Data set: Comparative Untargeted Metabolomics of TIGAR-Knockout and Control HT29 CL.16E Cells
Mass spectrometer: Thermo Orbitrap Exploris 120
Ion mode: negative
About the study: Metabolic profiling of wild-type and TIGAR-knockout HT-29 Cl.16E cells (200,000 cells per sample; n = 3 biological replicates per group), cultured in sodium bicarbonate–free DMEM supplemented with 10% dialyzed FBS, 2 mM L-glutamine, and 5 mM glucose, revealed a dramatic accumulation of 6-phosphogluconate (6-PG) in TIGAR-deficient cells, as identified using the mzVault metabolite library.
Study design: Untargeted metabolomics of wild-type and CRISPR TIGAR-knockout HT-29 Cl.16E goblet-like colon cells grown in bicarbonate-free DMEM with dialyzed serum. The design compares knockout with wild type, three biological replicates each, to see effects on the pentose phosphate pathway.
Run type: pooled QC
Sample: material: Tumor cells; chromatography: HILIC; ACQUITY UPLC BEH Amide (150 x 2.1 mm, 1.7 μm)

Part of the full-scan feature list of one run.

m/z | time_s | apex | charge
427.3215 | 83 | 3.6e5 | -
675.4728 | 83 | 3.5e5 | -
597.3050 | 83 | 3.4e5 | -
467.3490 | 83 | 3.1e5 | -
434.9908 | 83 | 2.1e5 | -
586.3504 | 83 | 1.9e5 | -
696.2989 | 83 | 1.8e5 | -
558.3193 | 83 | 1.6e5 | -
523.0725 | 83 | 1.4e5 | -
562.9968 | 83 | 1.4e5 | -
627.3845 | 83 | 1.4e5 | -
483.2354 | 83 | 1.1e5 | -
694.2992 | 83 | 6.6e5 | -
493.1270 | 83 | 6.5e5 | 1
859.4887 | 83 | 6.3e5 | 1
445.1863 | 83 | 6.2e5 | -
545.2024 | 83 | 6.2e5 | -
658.4172 | 83 | 5.1e5 | -
599.3802 | 83 | 5.0e5 | -
633.3157 | 83 | 4.7e5 | -
613.3967 | 83 | 4.5e5 | -
581.3104 | 83 | 4.5e5 | -
450.2620 | 83 | 4.5e5 | -
555.2953 | 83 | 3.7e5 | -
551.3273 | 83 | 3.4e5 | -
733.5007 | 83 | 3.2e5 | -
505.0093 | 83 | 3.1e5 | -
579.3900 | 83 | 3.1e5 | -
560.3353 | 83 | 3.0e5 | -
785.4473 | 83 | 2.8e5 | -
432.3111 | 83 | 2.7e5 | -
467.1469 | 83 | 2.7e5 | -
415.2101 | 83 | 2.6e5 | -
615.1015 | 83 | 2.5e5 | 1
632.2836 | 83 | 2.5e5 | -
710.2950 | 83 | 2.4e5 | -
433.0119 | 83 | 2.3e5 | -
488.2496 | 83 | 2.3e5 | -
414.9595 | 83 | 1.6e5 | -
581.0261 | 83 | 1.5e5 | -
